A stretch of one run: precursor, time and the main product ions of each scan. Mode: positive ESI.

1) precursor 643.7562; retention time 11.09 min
++++ (70-100%): m/z 643.758
+ (0-10%): m/z 87.041 / 117.088 / 175.130 / 233.170 / 313.191 / 351.219 / 373.225 / 375.225 / 389.246 / 402.250 / 409.260 / 431.269 / 433.265 / 438.279 / 438.779 / 447.283 / 460.290 / 489.320 / 491.307 / 505.318 / 518.337 / 549.346 / 563.363 / 607.393 / 621.408 / 640.409 / 641.400

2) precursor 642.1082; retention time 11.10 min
++++ (70-100%): m/z 117.089 / 433.269 / 447.282 / 505.316 / 621.403
+++ (30-70%): m/z 157.098 / 157.117 / 175.128 / 186.120 / 313.190 / 371.232 / 375.224 / 389.242 / 409.261 / 431.273 / 434.272 / 438.280 / 438.781 / 460.293 / 467.300 / 489.309 / 491.307 / 496.320 / 549.345 / 563.360 / 607.386 / 640.394
++ (10-30%): m/z 448.288

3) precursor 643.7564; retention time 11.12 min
++++ (70-100%): m/z 643.756
+ (0-10%): m/z 117.089 / 157.099 / 157.120 / 175.127 / 233.166 / 313.190 / 331.199 / 344.210 / 351.219 / 375.228 / 380.238 / 389.242 / 402.250 / 409.255 / 431.268 / 433.267 / 438.280 / 447.280 / 460.289 / 489.311 / 505.315 / 549.348 / 607.386 / 621.401 / 640.392 / 640.887 / 642.155

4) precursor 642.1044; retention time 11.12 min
++++ (70-100%): m/z 117.087 / 447.281
+++ (30-70%): m/z 87.044 / 157.117 / 175.130 / 373.234 / 375.225 / 389.237 / 409.259 / 431.273 / 433.265 / 489.313 / 491.308 / 505.321 / 547.347 / 549.342 / 563.362 / 607.391 / 621.404 / 640.390
++ (10-30%): m/z 81.029 / 344.209 / 409.758 / 438.273 / 467.299 / 506.322 / 518.844 / 525.329

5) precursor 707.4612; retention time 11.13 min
++++ (70-100%): m/z 707.462
+ (0-10%): m/z 157.118 / 175.129 / 177.108 / 191.127 / 371.233 / 388.230 / 389.240 / 391.221 / 409.260 / 410.248 / 438.270 / 439.270 / 439.766 / 447.281 / 449.257 / 463.275 / 467.298 / 468.287 / 489.310 / 497.307 / 505.325 / 526.835 / 584.373 / 621.404 / 623.387 / 679.445 / 680.438

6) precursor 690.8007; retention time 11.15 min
++++ (70-100%): m/z 117.088 / 175.129 / 190.896 / 475.294 / 504.309
+++ (30-70%): m/z 99.078 / 115.072 / 157.116 / 186.120 / 233.169 / 347.196 / 380.232 / 389.241 / 417.251 / 431.269 / 446.274 / 447.282 / 463.279 / 496.315 / 504.819 / 505.319 / 533.329 / 579.354 / 593.372 / 621.402 / 665.429 / 679.445 / 687.779

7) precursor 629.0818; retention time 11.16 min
++++ (70-100%): m/z 629.080
+ (0-10%): m/z 99.077 / 115.072 / 117.087 / 157.120 / 158.961 / 175.127 / 186.119 / 223.059 / 313.193 / 331.197 / 351.218 / 355.060 / 380.235 / 389.242 / 409.258 / 438.278 / 438.771 / 447.282 / 448.291 / 467.300 / 496.321 / 505.321 / 506.320 / 525.338 / 525.837 / 563.365 / 621.401

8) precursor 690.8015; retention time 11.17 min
++++ (70-100%): m/z 117.088 / 175.129 / 389.239 / 447.281 / 505.323
+++ (30-70%): m/z 87.043 / 99.078 / 108.083 / 133.084 / 157.119 / 190.895 / 233.168 / 347.195 / 388.234 / 405.238 / 409.252 / 417.253 / 463.274 / 475.295 / 504.315 / 521.314 / 563.357 / 579.353 / 607.390 / 621.404 / 665.423 / 679.440 / 688.120

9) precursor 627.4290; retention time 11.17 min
++++ (70-100%): m/z 409.256 / 447.282 / 563.362 / 621.401
+++ (30-70%): m/z 117.086 / 175.127 / 313.189 / 331.200 / 380.239 / 389.236 / 409.761 / 438.277 / 467.300 / 496.313 / 505.323 / 564.360 / 624.023
++ (10-30%): m/z 81.030 / 233.169 / 285.002 / 351.218 / 355.063 / 380.735 / 448.288 / 467.802 / 496.829 / 506.322 / 622.403

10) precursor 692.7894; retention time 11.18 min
++++ (70-100%): m/z 692.787
+ (0-10%): m/z 115.071 / 117.087 / 133.084 / 157.118 / 175.127 / 186.120 / 190.898 / 233.167 / 375.223 / 388.236 / 389.243 / 405.237 / 409.258 / 417.249 / 419.252 / 424.254 / 446.277 / 447.283 / 463.280 / 467.293 / 475.295 / 504.314 / 504.811 / 505.321 / 563.359 / 665.422 / 679.445

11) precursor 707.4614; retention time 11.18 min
++++ (70-100%): m/z 707.464
+ (0-10%): m/z 117.087 / 175.130 / 177.107 / 186.120 / 233.168 / 313.190 / 381.228 / 389.239 / 409.260 / 410.252 / 433.265 / 438.780 / 439.262 / 447.278 / 467.292 / 467.798 / 468.289 / 497.313 / 505.315 / 526.341 / 555.855 / 563.351 / 565.340 / 621.400 / 679.443 / 680.435 / 705.461

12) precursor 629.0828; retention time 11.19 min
++++ (70-100%): m/z 629.081
+ (0-10%): m/z 117.089 / 158.962 / 175.127 / 186.119 / 299.051 / 313.190 / 331.202 / 355.061 / 371.234 / 380.235 / 389.243 / 409.257 / 409.763 / 438.281 / 438.787 / 447.282 / 448.286 / 467.300 / 467.800 / 496.319 / 505.324 / 525.339 / 563.364 / 564.361 / 603.395 / 621.404 / 622.405

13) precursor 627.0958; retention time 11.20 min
++++ (70-100%): m/z 447.281 / 505.320 / 621.401 / 624.021
+++ (30-70%): m/z 117.089 / 175.129 / 313.194 / 380.236 / 389.243 / 409.261 / 438.277 / 467.295 / 563.362 / 622.408
++ (10-30%): m/z 157.114 / 223.059 / 233.170 / 342.211 / 351.219 / 355.063 / 371.234 / 429.269 / 438.779 / 445.269 / 496.321 / 506.336 / 554.354 / 564.364

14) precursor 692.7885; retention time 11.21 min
++++ (70-100%): m/z 692.788
+ (0-10%): m/z 99.078 / 117.089 / 133.083 / 186.120 / 190.896 / 215.140 / 233.170 / 313.195 / 380.236 / 388.237 / 389.241 / 405.233 / 417.253 / 417.760 / 438.278 / 438.777 / 446.277 / 447.284 / 448.286 / 463.281 / 504.316 / 505.324 / 533.338 / 562.355 / 563.367 / 621.402 / 679.448

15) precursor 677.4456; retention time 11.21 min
++++ (70-100%): m/z 677.444
+ (0-10%): m/z 99.079 / 117.089 / 157.118 / 175.129 / 233.171 / 361.211 / 371.235 / 380.237 / 389.238 / 419.250 / 424.263 / 438.276 / 447.281 / 453.281 / 467.296 / 477.291 / 482.307 / 505.323 / 511.322 / 563.365 / 569.876 / 593.374 / 621.400 / 622.413 / 651.418 / 675.176 / 675.422

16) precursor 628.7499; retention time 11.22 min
++++ (70-100%): m/z 628.748
+ (0-10%): m/z 117.089 / 158.964 / 175.129 / 233.170 / 313.191 / 331.203 / 355.065 / 371.233 / 380.243 / 389.241 / 390.245 / 409.261 / 409.762 / 429.271 / 438.278 / 438.782 / 445.270 / 447.285 / 448.283 / 467.300 / 496.320 / 496.827 / 505.325 / 563.365 / 564.364 / 621.405 / 622.399

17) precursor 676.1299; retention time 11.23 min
++++ (70-100%): m/z 117.088 / 419.253 / 447.284 / 505.322 / 563.364
+++ (30-70%): m/z 87.043 / 99.078 / 115.073 / 157.120 / 175.130 / 331.204 / 361.214 / 366.223 / 389.243 / 395.245 / 409.258 / 424.262 / 438.275 / 453.284 / 467.300 / 477.296 / 482.306 / 496.321 / 511.323 / 535.330 / 593.373 / 621.410 / 651.419

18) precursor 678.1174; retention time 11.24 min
++++ (70-100%): m/z 678.115
++ (10-30%): m/z 482.305
+ (0-10%): m/z 117.087 / 157.121 / 175.128 / 361.215 / 366.222 / 380.740 / 389.241 / 395.241 / 409.258 / 419.248 / 424.270 / 424.765 / 438.278 / 447.280 / 453.282 / 467.297 / 477.292 / 496.320 / 505.322 / 511.323 / 535.342 / 563.361 / 593.377 / 621.406 / 651.405 / 675.446

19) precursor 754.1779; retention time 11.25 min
++++ (70-100%): m/z 99.078 / 117.089 / 175.128 / 750.820 / 751.152
+++ (30-70%): m/z 115.072 / 157.115 / 177.113 / 186.116 / 377.205 / 408.247 / 417.259 / 432.269 / 439.270 / 446.276 / 447.283 / 461.287 / 468.294 / 490.300 / 491.307 / 503.301 / 507.302 / 565.351 / 595.365 / 653.391 / 737.493 / 750.493 / 751.483

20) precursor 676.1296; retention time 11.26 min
++++ (70-100%): m/z 117.089 / 563.368
+++ (30-70%): m/z 81.030 / 99.080 / 175.128 / 233.171 / 361.210 / 380.243 / 389.244 / 395.244 / 409.258 / 419.250 / 438.281 / 447.286 / 477.291 / 482.306 / 482.807 / 505.323 / 511.325 / 621.409 / 651.413
++ (10-30%): m/z 115.071 / 313.195 / 424.264 / 467.304 / 467.800 / 564.373 / 593.370

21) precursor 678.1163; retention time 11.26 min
++++ (70-100%): m/z 678.116
+ (0-10%): m/z 99.078 / 117.089 / 175.127 / 205.140 / 361.214 / 366.226 / 389.242 / 409.261 / 419.251 / 424.265 / 447.286 / 453.283 / 453.784 / 460.299 / 467.299 / 477.293 / 505.322 / 525.335 / 540.347 / 563.362 / 564.369 / 593.384 / 621.409 / 651.416 / 674.938 / 675.167 / 675.431

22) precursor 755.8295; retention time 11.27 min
++++ (70-100%): m/z 755.830
+ (0-10%): m/z 87.044 / 99.078 / 117.087 / 133.083 / 157.119 / 175.129 / 177.112 / 371.232 / 389.242 / 402.255 / 409.262 / 424.256 / 425.258 / 438.279 / 446.270 / 447.283 / 454.274 / 468.291 / 475.292 / 490.304 / 505.326 / 518.335 / 563.359 / 606.382 / 657.421 / 711.697 / 723.465

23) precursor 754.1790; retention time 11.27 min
++++ (70-100%): m/z 117.090
+++ (30-70%): m/z 87.042 / 99.081 / 157.117 / 175.130 / 177.107 / 226.945 / 233.168 / 424.267 / 425.249 / 438.280 / 454.272 / 483.300 / 490.302 / 505.329 / 512.319 / 563.372 / 607.395 / 653.406 / 677.792 / 679.439 / 711.443 / 737.499 / 738.507 / 750.807 / 751.148 / 751.462 / 751.505

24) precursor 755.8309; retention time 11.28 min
++++ (70-100%): m/z 755.825
++ (10-30%): m/z 117.090
+ (0-10%): m/z 87.042 / 99.079 / 115.076 / 133.081 / 175.128 / 380.235 / 395.245 / 421.230 / 431.268 / 438.273 / 447.285 / 454.275 / 460.292 / 479.277 / 483.294 / 512.820 / 535.333 / 541.329 / 541.846 / 549.355 / 563.369 / 621.411 / 622.407 / 679.449 / 723.464 / 737.494

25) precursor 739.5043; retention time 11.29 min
++++ (70-100%): m/z 736.481 / 736.815 / 737.485
+++ (30-70%): m/z 87.041 / 99.079 / 115.070 / 117.087 / 133.084 / 151.085 / 157.117 / 175.128 / 215.140 / 233.170 / 388.242 / 419.252 / 431.280 / 435.255 / 439.269 / 475.301 / 497.314 / 511.317 / 549.349 / 679.443 / 695.446 / 709.465 / 723.469 / 736.146 / 737.137

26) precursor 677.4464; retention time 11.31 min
++++ (70-100%): m/z 677.446
+ (0-10%): m/z 87.042 / 99.079 / 117.090 / 147.098 / 175.129 / 380.240 / 395.245 / 395.750 / 419.256 / 424.258 / 424.775 / 438.277 / 438.789 / 447.283 / 453.277 / 467.302 / 467.803 / 477.296 / 482.803 / 496.324 / 505.324 / 511.325 / 535.335 / 563.363 / 593.387 / 621.407 / 651.419

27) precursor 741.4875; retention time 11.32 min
++++ (70-100%): m/z 741.488
+ (0-10%): m/z 87.042 / 99.076 / 115.074 / 117.088 / 151.081 / 157.120 / 175.130 / 186.123 / 244.155 / 351.221 / 361.214 / 381.226 / 389.242 / 409.261 / 431.269 / 447.285 / 453.280 / 490.297 / 496.313 / 497.306 / 505.327 / 563.370 / 577.364 / 609.378 / 679.448 / 723.474 / 737.493

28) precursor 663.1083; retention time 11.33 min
++++ (70-100%): m/z 663.106
+ (0-10%): m/z 87.041 / 99.074 / 117.089 / 157.121 / 158.960 / 175.130 / 179.112 / 215.139 / 226.945 / 313.190 / 331.203 / 402.753 / 409.260 / 429.280 / 431.262 / 433.264 / 438.282 / 447.282 / 460.293 / 489.314 / 491.306 / 496.322 / 505.327 / 549.346 / 607.389 / 621.406 / 661.436

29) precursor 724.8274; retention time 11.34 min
++++ (70-100%): m/z 117.088 / 175.130 / 721.808 / 722.141
+++ (30-70%): m/z 99.079 / 157.121 / 381.224 / 417.256 / 424.265 / 446.777 / 453.288 / 460.290 / 467.293 / 468.296 / 497.305 / 526.331 / 555.355 / 607.399 / 651.427 / 679.456 / 681.432 / 709.467 / 721.462 / 722.469
++ (10-30%): m/z 133.082 / 409.256 / 496.318 / 547.343

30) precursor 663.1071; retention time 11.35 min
++++ (70-100%): m/z 663.105
+ (0-10%): m/z 90.975 / 117.088 / 157.118 / 158.961 / 175.129 / 233.169 / 344.213 / 373.231 / 375.226 / 389.242 / 402.255 / 409.257 / 431.273 / 433.268 / 447.278 / 460.299 / 489.318 / 491.311 / 496.314 / 496.825 / 505.328 / 525.344 / 549.345 / 563.362 / 607.386 / 621.400 / 661.436

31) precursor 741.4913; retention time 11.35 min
++++ (70-100%): m/z 741.490
+ (0-10%): m/z 87.043 / 99.078 / 117.087 / 133.086 / 157.101 / 175.130 / 186.121 / 319.167 / 374.219 / 389.243 / 409.258 / 432.257 / 435.247 / 439.275 / 490.802 / 505.327 / 519.325 / 526.830 / 548.346 / 563.366 / 606.390 / 609.372 / 679.449 / 723.471 / 725.454 / 726.466 / 737.495

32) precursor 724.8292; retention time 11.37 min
++++ (70-100%): m/z 117.090 / 721.808
+++ (30-70%): m/z 99.079 / 115.072 / 157.118 / 175.131 / 371.243 / 380.242 / 391.226 / 395.244 / 409.258 / 446.282 / 447.287 / 467.312 / 468.294 / 526.338 / 526.836 / 565.352 / 621.412 / 721.474
++ (10-30%): m/z 215.141 / 313.193 / 381.226 / 402.248 / 431.776 / 468.792 / 505.322 / 563.373

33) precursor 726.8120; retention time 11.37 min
++++ (70-100%): m/z 726.814
+ (0-10%): m/z 99.078 / 115.073 / 117.089 / 157.119 / 175.128 / 177.108 / 186.118 / 381.232 / 389.248 / 410.253 / 419.253 / 433.270 / 439.268 / 446.273 / 447.283 / 449.266 / 468.292 / 496.326 / 505.322 / 518.338 / 533.345 / 555.351 / 563.362 / 621.412 / 679.438 / 681.426 / 723.480

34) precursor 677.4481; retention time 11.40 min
++++ (70-100%): m/z 677.449
+ (0-10%): m/z 81.031 / 99.079 / 115.074 / 175.129 / 351.221 / 375.228 / 389.240 / 395.246 / 395.741 / 409.260 / 419.256 / 424.266 / 432.266 / 447.284 / 460.288 / 482.305 / 505.321 / 535.337 / 540.344 / 547.357 / 563.367 / 593.381 / 607.384 / 621.413 / 644.393 / 651.417 / 675.448

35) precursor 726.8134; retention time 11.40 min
++++ (70-100%): m/z 726.813
+ (0-10%): m/z 87.043 / 115.075 / 117.088 / 133.084 / 157.118 / 175.131 / 186.121 / 226.946 / 233.169 / 331.203 / 380.239 / 389.241 / 409.263 / 438.281 / 439.273 / 439.770 / 447.288 / 468.290 / 505.326 / 507.303 / 525.345 / 563.371 / 565.349 / 607.396 / 621.404 / 623.389 / 679.451

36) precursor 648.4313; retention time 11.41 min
++++ (70-100%): m/z 648.431
+ (0-10%): m/z 117.089 / 175.128 / 186.121 / 233.164 / 244.164 / 313.192 / 380.237 / 380.743 / 389.247 / 408.253 / 409.261 / 409.759 / 438.281 / 438.786 / 439.282 / 447.285 / 467.299 / 496.323 / 496.819 / 505.322 / 506.323 / 525.336 / 561.353 / 563.366 / 583.398 / 621.403 / 622.411

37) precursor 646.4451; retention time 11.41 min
++++ (70-100%): m/z 117.089 / 175.129 / 389.245 / 447.284 / 563.372 / 621.406
+++ (30-70%): m/z 99.079 / 186.120 / 233.174 / 331.203 / 351.220 / 380.242 / 409.260 / 438.275 / 438.782 / 448.288 / 467.304 / 505.328 / 612.393 / 622.416 / 643.431 / 643.755
++ (10-30%): m/z 90.976 / 371.234 / 400.252 / 409.761 / 487.315 / 496.322

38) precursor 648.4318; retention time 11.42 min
++++ (70-100%): m/z 648.432
+ (0-10%): m/z 99.075 / 117.088 / 157.099 / 158.959 / 175.129 / 233.168 / 313.196 / 331.203 / 371.234 / 380.242 / 389.245 / 409.262 / 409.762 / 437.272 / 438.279 / 447.285 / 448.290 / 467.302 / 467.801 / 496.322 / 505.327 / 506.331 / 525.346 / 554.375 / 563.363 / 564.370 / 621.407

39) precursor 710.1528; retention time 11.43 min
++++ (70-100%): m/z 117.089 / 679.446 / 706.796
+++ (30-70%): m/z 87.042 / 99.079 / 115.073 / 175.130 / 233.170 / 389.245 / 409.261 / 409.751 / 424.267 / 431.270 / 433.262 / 446.279 / 447.285 / 453.287 / 460.296 / 463.280 / 504.321 / 505.328 / 562.359 / 563.362 / 621.409 / 637.398 / 695.446 / 707.126 / 707.456

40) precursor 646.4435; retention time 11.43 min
++++ (70-100%): m/z 117.089 / 389.245 / 409.259 / 447.286 / 496.324 / 505.329 / 621.403
+++ (30-70%): m/z 115.074 / 157.102 / 157.118 / 175.130 / 186.120 / 233.168 / 331.203 / 342.212 / 371.240 / 380.242 / 409.766 / 438.285 / 448.289 / 467.299 / 496.823 / 506.329 / 525.342 / 545.356 / 563.370 / 564.372 / 643.755

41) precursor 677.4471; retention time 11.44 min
++++ (70-100%): m/z 677.449
+ (0-10%): m/z 175.131 / 331.200 / 337.203 / 366.227 / 375.225 / 386.241 / 409.269 / 419.255 / 424.264 / 431.276 / 438.276 / 453.286 / 477.296 / 482.313 / 505.326 / 511.322 / 525.343 / 540.352 / 563.334 / 563.371 / 644.753 / 674.931 / 675.444

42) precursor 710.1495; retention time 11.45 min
++++ (70-100%): m/z 117.088 / 175.130 / 446.278 / 447.284 / 505.332 / 621.409
+++ (30-70%): m/z 99.078 / 233.170 / 331.201 / 388.238 / 389.244 / 402.251 / 417.257 / 433.272 / 448.289 / 453.285 / 463.280 / 467.302 / 475.295 / 504.315 / 521.322 / 562.364 / 563.363 / 579.358 / 679.448 / 695.448 / 706.799 / 707.445

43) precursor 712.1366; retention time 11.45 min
++++ (70-100%): m/z 712.139
+ (0-10%): m/z 89.058 / 99.080 / 115.074 / 117.090 / 157.117 / 175.130 / 233.169 / 351.218 / 388.235 / 389.245 / 405.244 / 409.262 / 417.254 / 424.272 / 431.276 / 438.282 / 446.277 / 447.281 / 467.297 / 475.303 / 504.324 / 504.822 / 505.324 / 533.341 / 563.371 / 621.406 / 679.442

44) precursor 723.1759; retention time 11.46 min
++++ (70-100%): m/z 117.089 / 157.119 / 175.129 / 331.198 / 389.244 / 409.259 / 438.283 / 468.292 / 563.365 / 679.443 / 721.136
+++ (30-70%): m/z 157.099 / 351.218 / 380.236 / 381.233 / 391.226 / 439.774 / 447.282 / 467.300 / 505.326 / 507.305 / 525.343 / 565.346 / 621.404 / 622.410 / 623.399 / 720.796 / 721.470

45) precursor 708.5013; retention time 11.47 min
++++ (70-100%): m/z 117.089 / 388.239 / 447.285 / 475.298 / 505.325 / 679.443
+++ (30-70%): m/z 87.043 / 99.079 / 115.074 / 157.116 / 175.130 / 233.170 / 347.197 / 389.243 / 405.240 / 417.256 / 438.283 / 446.275 / 463.279 / 467.303 / 504.324 / 563.366 / 621.412 / 637.398 / 695.450 / 706.123 / 706.463 / 706.796

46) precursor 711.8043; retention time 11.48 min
++++ (70-100%): m/z 711.804
+ (0-10%): m/z 87.043 / 99.079 / 117.088 / 157.119 / 175.129 / 186.121 / 313.194 / 380.739 / 389.244 / 405.237 / 409.261 / 417.257 / 438.281 / 446.277 / 446.778 / 447.286 / 463.278 / 504.321 / 505.325 / 562.365 / 563.363 / 579.359 / 621.397 / 637.408 / 679.451 / 680.450 / 695.444

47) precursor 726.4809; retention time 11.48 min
++++ (70-100%): m/z 726.481
+ (0-10%): m/z 87.041 / 99.079 / 115.074 / 117.090 / 157.121 / 175.130 / 226.948 / 233.171 / 333.184 / 352.209 / 389.245 / 391.226 / 409.259 / 410.253 / 438.280 / 439.270 / 447.282 / 468.294 / 497.308 / 505.326 / 526.333 / 555.349 / 563.371 / 584.869 / 621.404 / 623.391 / 679.448

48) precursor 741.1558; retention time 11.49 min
++++ (70-100%): m/z 741.157
+ (0-10%): m/z 99.077 / 117.089 / 157.119 / 175.130 / 186.115 / 233.170 / 291.209 / 351.216 / 374.222 / 389.237 / 403.245 / 432.262 / 438.284 / 447.293 / 460.280 / 461.284 / 477.293 / 489.321 / 505.326 / 563.371 / 621.418 / 648.434 / 679.452 / 725.457 / 737.488 / 738.499 / 739.463

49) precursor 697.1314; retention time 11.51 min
++++ (70-100%): m/z 697.129
+ (0-10%): m/z 90.977 / 99.080 / 117.087 / 175.133 / 186.121 / 190.899 / 226.949 / 313.191 / 351.213 / 361.211 / 366.233 / 389.243 / 395.245 / 409.258 / 419.250 / 438.276 / 447.279 / 467.306 / 477.291 / 482.293 / 505.326 / 563.364 / 593.386 / 621.408 / 651.417 / 677.454 / 679.446

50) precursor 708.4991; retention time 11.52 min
++++ (70-100%): m/z 117.089 / 175.130 / 380.239 / 679.452
+++ (30-70%): m/z 87.044 / 99.078 / 233.171 / 347.196 / 351.219 / 359.219 / 388.239 / 389.243 / 405.242 / 409.261 / 417.763 / 438.285 / 446.275 / 447.283 / 463.279 / 475.297 / 504.320 / 505.327 / 533.332 / 562.364 / 563.367 / 637.400 / 695.439 / 706.128

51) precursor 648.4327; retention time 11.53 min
++++ (70-100%): m/z 648.433
+ (0-10%): m/z 117.089 / 157.101 / 186.120 / 233.167 / 313.193 / 342.214 / 351.218 / 371.236 / 380.240 / 389.243 / 409.261 / 409.760 / 438.282 / 438.784 / 447.285 / 448.287 / 467.301 / 467.804 / 496.323 / 505.326 / 506.333 / 525.346 / 563.368 / 621.409 / 622.410 / 645.412 / 646.174

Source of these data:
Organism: Rattus norvegicus
Instrument: impact
Sample: material: cecal content; method: C18 reversed-phase UHPLC, positive mode, Bruker maXis Impact
Repository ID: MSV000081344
